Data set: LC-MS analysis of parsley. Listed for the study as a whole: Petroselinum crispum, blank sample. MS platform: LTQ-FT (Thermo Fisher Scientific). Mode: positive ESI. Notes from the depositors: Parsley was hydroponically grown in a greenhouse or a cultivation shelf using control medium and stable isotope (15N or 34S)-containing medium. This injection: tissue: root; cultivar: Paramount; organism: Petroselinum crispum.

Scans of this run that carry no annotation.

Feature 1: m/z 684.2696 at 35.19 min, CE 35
mz, I (%)
324.901, 7
342.803, 61
486.865, 6
504.046, 5
504.904, 11
655.204, 6
666.791, 100

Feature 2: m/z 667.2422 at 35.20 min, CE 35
mz, I (%)
381.072, 21
433.251, 21
487.749, 35
505.321, 18
550.401, 19
557.615, 29
578.290, 23
591.231, 24
600.875, 33
608.197, 55
613.733, 25
649.615, 61
650.438, 100
658.499, 27

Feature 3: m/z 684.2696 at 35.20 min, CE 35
mz, I (%)
284.061, 7
342.933, 27
489.419, 8
505.008, 7
509.527, 11
523.494, 9
543.424, 9
604.513, 11
605.265, 13
639.827, 9
656.185, 7
666.830, 100
667.849, 57
668.513, 10

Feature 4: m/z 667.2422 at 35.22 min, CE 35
mz, I (%)
223.179, 40
342.999, 69
349.313, 63
475.428, 56
487.312, 49
493.031, 41
537.449, 45
591.537, 88
613.137, 51
631.310, 44
635.150, 94
643.335, 50
648.721, 53
649.449, 100

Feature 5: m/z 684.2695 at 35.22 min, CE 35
mz, I (%)
335.391, 9
462.365, 9
482.173, 8
504.495, 15
505.169, 18
513.354, 8
540.542, 8
577.436, 9
595.339, 14
622.898, 18
648.594, 7
665.454, 16
666.770, 100
674.976, 10

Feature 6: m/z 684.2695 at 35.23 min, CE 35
mz, I (%)
342.740, 53
429.375, 4
486.977, 7
503.565, 4
504.727, 19
665.239, 5
666.120, 7
666.875, 100

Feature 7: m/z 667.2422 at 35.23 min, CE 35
mz, I (%)
443.480, 43
461.545, 42
511.275, 62
513.334, 38
535.604, 35
537.447, 40
543.564, 44
558.530, 48
587.508, 40
592.555, 51
599.812, 36
632.236, 67
638.566, 38
649.809, 100

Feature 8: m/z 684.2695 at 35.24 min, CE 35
mz, I (%)
284.158, 10
342.865, 55
344.130, 18
345.180, 8
485.546, 14
486.798, 13
504.656, 33
547.829, 9
605.210, 8
654.024, 13
655.310, 8
666.834, 100
667.581, 66
668.530, 17

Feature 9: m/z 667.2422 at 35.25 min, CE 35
mz, I (%)
343.108, 68
443.306, 64
469.406, 36
511.482, 59
535.083, 59
537.368, 63
566.873, 49
578.442, 86
580.625, 43
591.210, 58
595.438, 42
630.873, 41
645.944, 53
648.891, 100

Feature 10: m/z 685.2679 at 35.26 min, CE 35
mz, I (%)
324.814, 4
341.980, 5
342.924, 47
486.703, 6
504.073, 9
504.945, 23
666.124, 14
666.866, 100
667.788, 4

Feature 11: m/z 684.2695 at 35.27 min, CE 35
mz, I (%)
342.854, 75
432.376, 14
479.985, 9
504.132, 15
504.949, 24
521.414, 48
536.411, 15
563.146, 18
665.112, 26
666.392, 38
667.070, 100
671.694, 11
674.656, 23
675.658, 9

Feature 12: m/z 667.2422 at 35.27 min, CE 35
mz, I (%)
297.094, 37
425.115, 72
488.399, 66
491.391, 53
501.143, 51
512.258, 37
517.495, 66
535.330, 66
536.922, 73
598.343, 54
603.310, 60
605.523, 34
609.813, 64
649.357, 100

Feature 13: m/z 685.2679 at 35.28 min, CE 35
mz, I (%)
284.351, 50
341.384, 27
342.903, 75
485.517, 21
486.473, 28
504.435, 28
506.516, 21
525.453, 54
562.889, 22
649.935, 21
666.644, 64
667.677, 100
668.618, 25
675.148, 39

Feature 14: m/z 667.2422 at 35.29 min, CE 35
mz, I (%)
466.305, 17
504.537, 18
511.403, 18
566.763, 19
591.319, 17
605.445, 19
608.050, 25
617.937, 24
623.180, 17
643.471, 21
648.821, 31
649.503, 100
653.459, 25
655.306, 21

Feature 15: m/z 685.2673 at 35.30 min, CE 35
mz, I (%)
341.769, 5
342.921, 50
486.976, 9
504.201, 15
504.939, 10
525.275, 6
585.384, 4
655.458, 4
666.120, 14
666.916, 100

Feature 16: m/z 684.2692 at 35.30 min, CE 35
mz, I (%)
325.262, 15
342.667, 62
354.824, 12
486.874, 20
503.788, 14
504.817, 28
521.335, 13
553.225, 15
619.373, 16
661.458, 12
663.195, 19
665.039, 60
666.112, 51
667.099, 100

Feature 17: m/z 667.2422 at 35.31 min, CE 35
mz, I (%)
313.355, 50
387.339, 52
443.313, 63
487.334, 34
495.379, 36
545.457, 55
572.054, 47
579.677, 36
591.500, 79
621.101, 71
629.993, 56
647.072, 52
649.333, 100
650.467, 81

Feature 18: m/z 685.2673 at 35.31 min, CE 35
mz, I (%)
342.972, 15
487.238, 14
504.765, 17
509.163, 14
525.276, 100
543.378, 13
555.107, 14
565.415, 8
567.296, 12
598.807, 9
649.939, 10
666.738, 19
667.839, 27
668.781, 21

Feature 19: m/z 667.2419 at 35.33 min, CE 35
mz, I (%)
255.217, 35
280.097, 27
321.089, 21
397.324, 18
443.233, 17
487.290, 20
507.985, 28
537.288, 22
569.606, 19
631.612, 25
648.450, 26
649.519, 100
655.351, 22
658.204, 17

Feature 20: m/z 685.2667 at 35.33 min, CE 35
mz, I (%)
325.135, 12
342.020, 17
342.911, 40
381.264, 18
486.692, 20
503.832, 12
505.006, 28
525.343, 30
567.386, 20
585.396, 11
649.414, 13
666.290, 64
667.002, 100
667.880, 16

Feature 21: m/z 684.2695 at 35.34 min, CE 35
mz, I (%)
340.933, 71
342.965, 40
503.682, 29
504.840, 38
521.481, 25
553.395, 19
563.543, 20
639.655, 33
642.085, 21
662.275, 20
665.348, 58
666.354, 100
667.168, 39
674.560, 30

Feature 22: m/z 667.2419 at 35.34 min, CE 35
mz, I (%)
254.997, 30
385.269, 41
431.258, 35
443.290, 100
451.355, 39
496.905, 56
537.096, 48
591.531, 57
622.772, 39
627.030, 33
635.823, 59
649.348, 57
653.499, 34
659.426, 72

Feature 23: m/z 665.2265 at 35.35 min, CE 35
mz, I (%)
429.729, 50
431.119, 73
495.276, 40
528.405, 61
535.320, 100
573.678, 45
574.622, 66
578.003, 40
608.427, 56
609.555, 36
624.315, 84
639.269, 35
646.844, 74
647.494, 68

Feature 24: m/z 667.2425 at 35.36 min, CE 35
mz, I (%)
270.181, 28
319.109, 30
383.465, 41
421.377, 37
448.463, 27
529.607, 29
535.316, 33
537.135, 75
591.559, 31
623.798, 85
631.424, 53
643.280, 33
648.254, 53
649.397, 100

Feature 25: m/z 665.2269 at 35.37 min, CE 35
mz, I (%)
417.228, 23
460.174, 21
535.177, 50
556.629, 32
565.832, 34
574.267, 75
575.362, 24
580.219, 26
584.999, 29
587.570, 21
619.680, 50
621.489, 33
623.648, 29
647.364, 100

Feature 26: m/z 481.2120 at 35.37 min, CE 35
mz, I (%)
162.917, 15
171.118, 9
181.002, 54
203.050, 5
310.314, 7
311.133, 40
333.345, 15
350.673, 27
351.307, 100
405.251, 22
462.505, 9
463.245, 31

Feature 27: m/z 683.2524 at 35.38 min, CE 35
mz, I (%)
325.234, 20
335.391, 11
340.883, 96
477.263, 9
486.406, 11
502.418, 26
503.199, 23
507.465, 20
521.403, 14
614.950, 21
617.297, 14
638.447, 18
662.250, 10
664.926, 100

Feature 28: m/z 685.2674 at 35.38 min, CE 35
mz, I (%)
341.326, 7
342.952, 24
381.319, 10
450.703, 13
485.425, 7
514.269, 8
525.279, 100
564.266, 16
585.471, 11
624.845, 11
665.590, 8
666.563, 35
667.224, 42
671.376, 9

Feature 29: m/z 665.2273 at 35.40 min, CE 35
mz, I (%)
417.198, 47
444.208, 30
489.333, 30
535.462, 29
541.699, 27
547.180, 26
573.362, 27
574.481, 51
589.348, 33
609.346, 26
640.332, 30
646.569, 76
647.409, 100
653.246, 31

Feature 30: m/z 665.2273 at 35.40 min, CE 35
mz, I (%)
319.329, 24
373.340, 16
377.072, 15
443.136, 17
450.404, 18
473.417, 18
515.034, 17
523.051, 17
537.203, 100
613.889, 15
636.115, 17
648.493, 30
649.352, 43
652.734, 21

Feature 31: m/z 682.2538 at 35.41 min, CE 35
mz, I (%)
324.887, 18
340.931, 82
486.941, 16
502.954, 36
597.733, 19
615.964, 16
617.214, 15
637.592, 38
638.574, 24
645.717, 28
649.088, 19
662.234, 24
663.489, 31
664.725, 100

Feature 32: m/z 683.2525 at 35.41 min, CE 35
mz, I (%)
325.157, 21
340.234, 19
340.950, 100
486.651, 39
502.509, 36
503.298, 35
503.962, 13
521.423, 20
618.028, 17
638.419, 14
647.670, 14
664.162, 71
664.847, 64
665.662, 23

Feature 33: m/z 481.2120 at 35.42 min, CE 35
mz, I (%)
162.939, 12
171.138, 4
180.960, 44
203.113, 5
311.121, 33
333.216, 15
351.279, 100
405.361, 17
463.367, 34

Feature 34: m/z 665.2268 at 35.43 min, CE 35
mz, I (%)
359.403, 19
361.216, 19
399.444, 17
473.192, 16
503.571, 16
526.763, 19
527.516, 48
535.291, 30
548.363, 18
590.516, 48
630.943, 50
631.727, 21
646.327, 24
647.335, 100

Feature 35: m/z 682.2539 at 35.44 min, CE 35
mz, I (%)
341.025, 70
346.396, 16
482.404, 16
486.480, 20
487.149, 31
502.573, 15
519.408, 49
551.505, 26
552.395, 43
583.534, 27
635.674, 26
637.191, 63
663.413, 62
664.708, 100

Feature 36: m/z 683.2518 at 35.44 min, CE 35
mz, I (%)
325.024, 11
340.885, 100
466.331, 10
486.923, 20
502.592, 34
503.320, 20
507.516, 17
520.261, 11
521.324, 26
627.877, 13
662.527, 14
664.195, 36
664.945, 53
665.559, 29

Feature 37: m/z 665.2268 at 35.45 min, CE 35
mz, I (%)
443.430, 39
450.306, 17
487.243, 22
490.697, 20
504.600, 42
511.033, 18
519.071, 34
537.045, 100
554.336, 33
580.020, 24
591.488, 17
604.495, 40
648.391, 27
649.333, 97

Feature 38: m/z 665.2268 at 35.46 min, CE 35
mz, I (%)
307.348, 48
329.135, 59
471.502, 46
476.916, 38
492.363, 68
497.449, 45
504.681, 54
527.472, 100
533.516, 70
577.148, 42
589.452, 60
609.083, 52
644.509, 43
647.865, 81

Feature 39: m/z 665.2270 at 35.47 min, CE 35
mz, I (%)
263.249, 17
365.124, 14
463.556, 17
516.432, 24
527.247, 81
543.371, 17
597.622, 37
598.342, 34
619.351, 17
620.416, 14
628.688, 41
646.532, 20
647.408, 100
650.093, 81

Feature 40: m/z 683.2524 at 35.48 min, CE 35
mz, I (%)
340.962, 80
448.333, 8
486.730, 18
502.557, 30
503.196, 12
507.356, 7
545.606, 8
553.254, 7
625.487, 5
637.123, 12
638.558, 10
650.300, 16
664.486, 100
665.409, 36

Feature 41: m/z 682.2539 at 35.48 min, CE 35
mz, I (%)
324.956, 38
340.891, 53
387.376, 14
502.726, 30
519.389, 40
534.434, 15
583.570, 24
601.341, 15
633.494, 46
637.578, 84
645.343, 20
656.280, 33
663.313, 59
664.732, 100

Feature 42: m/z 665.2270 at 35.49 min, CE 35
mz, I (%)
251.206, 43
503.582, 40
527.319, 100
536.221, 71
571.432, 58
577.543, 37
583.970, 39
585.742, 66
598.919, 38
612.539, 48
628.139, 43
647.465, 89
648.359, 71
654.907, 68

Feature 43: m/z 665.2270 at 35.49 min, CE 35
mz, I (%)
251.309, 22
335.301, 29
357.040, 24
442.972, 40
450.044, 32
528.138, 20
537.279, 100
590.256, 26
616.550, 24
621.323, 21
623.426, 35
648.495, 26
649.338, 78
651.966, 22

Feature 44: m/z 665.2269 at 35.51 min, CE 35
mz, I (%)
263.287, 44
428.685, 53
517.324, 42
522.173, 43
526.866, 63
527.518, 85
533.267, 36
535.243, 41
574.613, 56
589.329, 46
590.462, 80
632.155, 35
646.559, 44
647.457, 100

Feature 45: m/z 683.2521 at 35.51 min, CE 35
mz, I (%)
233.115, 12
251.190, 26
310.313, 16
340.961, 100
479.390, 10
486.807, 35
502.534, 95
507.469, 10
521.212, 16
638.185, 31
652.834, 24
664.528, 97
665.493, 63
671.781, 13

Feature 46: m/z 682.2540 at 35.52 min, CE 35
mz, I (%)
341.105, 26
439.000, 33
501.436, 26
534.411, 28
564.284, 38
578.272, 32
583.310, 49
593.141, 24
637.592, 100
645.501, 31
663.495, 41
664.159, 62
664.910, 82
671.681, 35

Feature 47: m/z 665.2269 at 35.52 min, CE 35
mz, I (%)
250.908, 33
503.398, 55
517.847, 30
527.389, 100
528.430, 43
530.462, 29
535.430, 49
536.517, 39
544.464, 53
563.207, 30
585.400, 53
589.383, 39
590.648, 88
647.595, 59

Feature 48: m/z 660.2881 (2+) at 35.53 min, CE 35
mz, I (%)
450.342, 24
451.420, 100
452.472, 13
507.717, 13
508.505, 28
564.401, 28
565.317, 15
573.436, 10
651.580, 11
697.479, 10
827.533, 28
868.747, 21
869.508, 58
870.647, 18

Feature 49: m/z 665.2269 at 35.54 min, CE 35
mz, I (%)
443.282, 23
474.428, 25
485.323, 33
503.014, 33
527.015, 34
532.823, 22
536.679, 24
590.587, 54
600.046, 31
621.452, 22
624.352, 25
641.794, 31
646.234, 23
647.289, 100

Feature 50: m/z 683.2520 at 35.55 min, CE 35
mz, I (%)
251.269, 18
299.347, 12
311.164, 12
324.853, 20
341.020, 66
347.067, 10
486.950, 17
502.356, 14
503.122, 30
521.436, 22
553.227, 15
664.298, 65
665.155, 100
665.928, 15

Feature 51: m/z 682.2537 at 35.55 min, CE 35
mz, I (%)
340.952, 100
502.746, 43
505.432, 20
527.896, 26
589.437, 21
617.217, 27
632.321, 21
633.507, 24
642.085, 23
644.507, 24
645.775, 20
663.046, 31
663.754, 90
664.768, 50

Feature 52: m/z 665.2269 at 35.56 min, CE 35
mz, I (%)
247.260, 26
387.230, 29
416.380, 23
489.403, 25
503.486, 49
504.585, 23
527.545, 58
528.388, 100
535.393, 25
565.433, 34
579.676, 63
622.119, 21
623.320, 22
647.298, 80

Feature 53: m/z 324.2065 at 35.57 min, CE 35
mz, I (%)
268.263, 100

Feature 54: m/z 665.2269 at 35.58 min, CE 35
mz, I (%)
306.296, 25
474.083, 30
490.891, 35
503.380, 70
507.531, 33
527.269, 100
530.566, 25
535.271, 41
590.500, 66
616.040, 24
618.111, 30
629.381, 39
646.428, 24
647.589, 97

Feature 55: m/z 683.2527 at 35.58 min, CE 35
mz, I (%)
217.090, 6
251.241, 19
325.075, 32
340.982, 55
347.291, 8
486.985, 9
507.556, 9
521.406, 12
535.323, 7
543.098, 6
608.495, 7
663.477, 9
664.811, 100
665.543, 29

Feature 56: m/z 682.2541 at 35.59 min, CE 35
mz, I (%)
203.181, 30
325.137, 38
340.863, 100
486.544, 30
501.668, 34
502.495, 28
525.961, 41
552.464, 29
566.418, 44
574.478, 25
614.352, 33
637.815, 24
663.424, 79
664.429, 78

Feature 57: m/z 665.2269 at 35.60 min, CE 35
mz, I (%)
353.403, 32
475.400, 25
490.949, 29
518.443, 28
527.314, 100
537.032, 32
573.069, 57
577.437, 26
590.567, 23
627.619, 55
630.428, 45
633.672, 49
647.522, 33
648.350, 36

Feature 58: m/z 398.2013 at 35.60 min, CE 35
mz, I (%)
114.969, 7
183.057, 7
201.098, 20
219.023, 42
235.138, 6
241.029, 5
258.284, 7
258.951, 22
293.890, 7
294.955, 100
312.887, 10
353.255, 4
354.331, 4
379.359, 13

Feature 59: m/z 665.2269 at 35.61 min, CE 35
mz, I (%)
263.218, 19
332.053, 38
497.738, 19
503.043, 64
526.144, 35
527.336, 100
533.487, 21
535.242, 40
590.258, 83
599.110, 21
605.361, 42
618.296, 21
629.236, 24
647.053, 41

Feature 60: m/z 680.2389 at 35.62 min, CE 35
mz, I (%)
324.944, 14
340.901, 66
442.919, 17
479.917, 19
502.527, 60
520.245, 15
533.282, 15
551.296, 19
583.497, 20
633.253, 16
634.465, 11
663.370, 100
664.440, 83
665.110, 13

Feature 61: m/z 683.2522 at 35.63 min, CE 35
mz, I (%)
302.038, 11
340.297, 17
341.059, 45
486.300, 16
502.246, 40
503.127, 22
521.284, 13
551.331, 12
628.977, 14
664.292, 42
665.264, 100
671.274, 11
672.053, 11
673.877, 19

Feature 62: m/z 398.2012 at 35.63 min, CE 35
mz, I (%)
114.940, 6
201.094, 31
219.044, 45
230.965, 8
258.291, 21
259.018, 28
277.034, 5
295.153, 100
312.069, 8
312.905, 9
363.018, 15
379.323, 9
380.324, 19
381.173, 5

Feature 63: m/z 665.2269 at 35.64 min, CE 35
mz, I (%)
475.061, 32
488.761, 32
503.439, 89
505.371, 30
518.458, 35
519.290, 35
527.330, 36
528.535, 42
536.358, 29
593.481, 33
597.897, 52
607.435, 26
647.722, 66
648.343, 100

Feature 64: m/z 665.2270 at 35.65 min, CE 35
mz, I (%)
503.360, 60
527.291, 100
533.299, 41
535.385, 44
541.531, 36
545.432, 45
589.305, 56
620.917, 42
621.750, 38
628.355, 48
629.454, 52
632.840, 40
646.477, 55
647.492, 90

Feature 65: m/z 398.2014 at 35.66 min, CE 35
mz, I (%)
114.921, 6
183.028, 8
201.008, 24
219.159, 34
258.872, 34
294.938, 100
312.836, 9
353.425, 5
363.055, 12
379.340, 14
380.309, 14
381.189, 6
389.652, 5

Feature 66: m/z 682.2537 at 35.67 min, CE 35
mz, I (%)
322.142, 21
340.771, 100
438.399, 20
460.496, 26
502.793, 56
519.298, 38
534.456, 32
557.494, 36
589.231, 29
633.353, 23
646.501, 28
663.386, 45
664.500, 73
671.078, 22

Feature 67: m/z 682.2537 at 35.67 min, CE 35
mz, I (%)
324.707, 9
340.962, 46
486.774, 16
492.946, 11
502.477, 35
503.154, 14
521.284, 17
545.465, 10
553.361, 12
589.289, 17
617.068, 12
664.275, 19
665.206, 100
673.874, 22

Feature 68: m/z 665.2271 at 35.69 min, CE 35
mz, I (%)
443.273, 28
492.387, 36
503.420, 38
517.143, 43
527.345, 54
535.371, 100
543.493, 39
613.172, 51
621.398, 52
627.189, 32
641.559, 44
647.469, 100
648.751, 35
651.696, 73

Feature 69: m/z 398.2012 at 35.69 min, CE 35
mz, I (%)
182.964, 15
189.098, 6
201.115, 17
213.259, 5
219.094, 63
258.749, 52
276.954, 6
294.171, 18
295.068, 100
312.949, 12
335.242, 6
363.074, 8
379.252, 8
380.303, 13

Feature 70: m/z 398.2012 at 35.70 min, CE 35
mz, I (%)
131.014, 29
163.006, 81
167.027, 8
183.010, 8
201.154, 19
219.012, 70
237.133, 100
258.129, 7
258.944, 30
294.333, 6
294.974, 81
362.975, 12
380.348, 10
381.208, 33

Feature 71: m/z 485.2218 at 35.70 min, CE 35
mz, I (%)
147.085, 20
305.119, 15
321.028, 29
323.088, 8
338.919, 28
353.348, 6
355.366, 8
363.218, 8
389.340, 9
395.244, 12
439.435, 17
449.335, 12
466.189, 11
467.365, 100

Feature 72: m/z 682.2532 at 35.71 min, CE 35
mz, I (%)
285.123, 21
291.240, 22
340.901, 47
502.766, 28
506.450, 26
515.794, 23
589.385, 29
624.747, 19
633.182, 20
638.474, 26
661.810, 45
663.521, 100
664.423, 71
673.120, 54

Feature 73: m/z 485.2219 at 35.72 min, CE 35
mz, I (%)
147.007, 23
287.147, 14
289.082, 16
305.131, 23
308.898, 22
321.145, 29
322.876, 13
338.955, 45
353.193, 10
395.296, 18
448.893, 23
449.494, 11
466.397, 24
467.390, 100

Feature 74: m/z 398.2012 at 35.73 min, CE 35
mz, I (%)
114.872, 7
153.107, 6
183.073, 11
200.964, 22
218.981, 100
231.124, 5
259.003, 24
294.958, 95
312.802, 12
363.208, 7
379.361, 14
380.368, 16
381.377, 7
389.254, 8

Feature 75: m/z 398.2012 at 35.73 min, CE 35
mz, I (%)
130.994, 21
163.113, 63
166.818, 10
183.210, 9
201.064, 33
219.009, 81
220.034, 12
237.170, 65
258.866, 28
294.950, 100
296.014, 7
305.331, 9
312.893, 11
381.304, 31

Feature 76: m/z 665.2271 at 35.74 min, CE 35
mz, I (%)
251.157, 32
365.377, 35
373.434, 68
400.357, 30
503.283, 65
517.111, 36
517.866, 48
527.308, 53
535.062, 76
569.868, 43
629.178, 83
646.045, 25
647.084, 100
647.753, 41

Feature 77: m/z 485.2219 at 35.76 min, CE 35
mz, I (%)
146.812, 29
289.110, 11
305.134, 14
309.084, 10
321.073, 63
338.909, 70
355.054, 12
363.230, 15
389.402, 14
395.121, 12
439.485, 32
449.393, 15
466.233, 23
467.343, 100

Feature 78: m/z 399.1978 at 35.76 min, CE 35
mz, I (%)
131.036, 19
163.063, 47
167.170, 12
182.927, 15
201.040, 27
219.093, 100
233.115, 11
237.099, 52
258.775, 37
293.952, 11
295.002, 74
296.270, 9
363.196, 8
381.211, 59

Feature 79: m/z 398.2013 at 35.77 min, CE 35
mz, I (%)
114.975, 6
165.047, 9
182.991, 18
200.951, 22
218.987, 100
249.069, 12
294.984, 77
312.909, 13
362.371, 7
363.165, 9
379.447, 15
380.350, 19
381.186, 8
388.831, 7

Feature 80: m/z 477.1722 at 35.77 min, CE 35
mz, I (%)
146.965, 46
164.988, 76
189.109, 28
207.158, 29
243.133, 13
258.940, 14
261.112, 15
279.094, 100
280.154, 12
296.933, 22
308.956, 45
313.180, 11
326.782, 58
345.260, 17

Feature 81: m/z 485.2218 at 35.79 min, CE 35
mz, I (%)
146.950, 55
162.978, 26
289.152, 12
305.179, 41
308.869, 51
321.121, 80
323.013, 14
338.385, 18
339.054, 92
355.241, 14
363.225, 14
466.555, 30
467.393, 100
473.075, 12

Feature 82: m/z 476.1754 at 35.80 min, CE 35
mz, I (%)
147.058, 45
164.976, 58
189.070, 21
207.117, 33
258.946, 11
261.131, 15
279.165, 100
296.950, 14
309.011, 28
312.217, 12
326.263, 20
327.004, 25
344.065, 15
457.488, 12

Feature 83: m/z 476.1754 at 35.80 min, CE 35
mz, I (%)
147.002, 39
165.018, 50
189.082, 23
207.084, 26
243.177, 10
258.946, 10
261.130, 15
279.090, 100
295.130, 11
297.046, 13
309.099, 35
326.223, 13
326.886, 36
345.264, 16

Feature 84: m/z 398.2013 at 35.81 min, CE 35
mz, I (%)
162.888, 9
165.086, 10
201.080, 19
219.095, 100
249.003, 9
295.102, 33
312.902, 11
351.842, 9
367.875, 7
379.321, 33
380.317, 33
381.153, 9
388.792, 11
389.412, 9

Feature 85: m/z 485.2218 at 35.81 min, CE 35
mz, I (%)
147.090, 9
162.873, 21
304.916, 6
320.894, 44
321.904, 19
323.089, 14
331.817, 6
339.059, 40
340.019, 18
401.755, 6
421.456, 8
467.424, 100
468.467, 43
477.432, 10

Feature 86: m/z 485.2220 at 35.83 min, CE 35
mz, I (%)
145.008, 16
146.998, 50
162.963, 19
305.136, 38
308.110, 15
308.947, 36
320.914, 84
322.834, 16
339.138, 85
421.418, 15
439.387, 30
449.379, 21
466.780, 26
467.477, 100

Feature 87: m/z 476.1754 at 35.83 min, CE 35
mz, I (%)
147.073, 43
164.995, 59
189.030, 26
207.103, 20
243.082, 14
258.964, 9
261.160, 13
279.100, 100
296.958, 10
309.035, 36
312.160, 8
326.834, 40
344.223, 13
457.376, 9

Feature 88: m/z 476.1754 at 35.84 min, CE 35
mz, I (%)
146.970, 45
165.021, 67
189.050, 23
206.988, 28
243.107, 12
261.033, 14
279.080, 100
295.138, 9
296.939, 22
308.959, 41
313.143, 9
326.793, 45
344.233, 9
345.166, 11

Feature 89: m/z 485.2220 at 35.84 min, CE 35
mz, I (%)
146.917, 29
162.959, 9
304.965, 35
309.247, 9
320.838, 39
322.075, 23
323.099, 9
338.844, 44
339.770, 13
395.389, 11
441.383, 11
449.107, 16
467.348, 100
468.369, 42

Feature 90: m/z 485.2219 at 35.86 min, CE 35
mz, I (%)
144.985, 8
146.985, 42
162.915, 23
284.848, 9
302.914, 10
305.196, 18
308.931, 43
319.312, 6
320.187, 9
320.866, 80
338.319, 10
338.957, 52
449.338, 9
467.278, 100

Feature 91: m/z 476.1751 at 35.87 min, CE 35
mz, I (%)
146.956, 43
165.066, 58
171.092, 8
189.021, 25
207.055, 27
243.112, 12
261.046, 15
279.084, 100
295.175, 6
297.087, 11
309.012, 32
312.270, 11
326.825, 36
344.240, 7
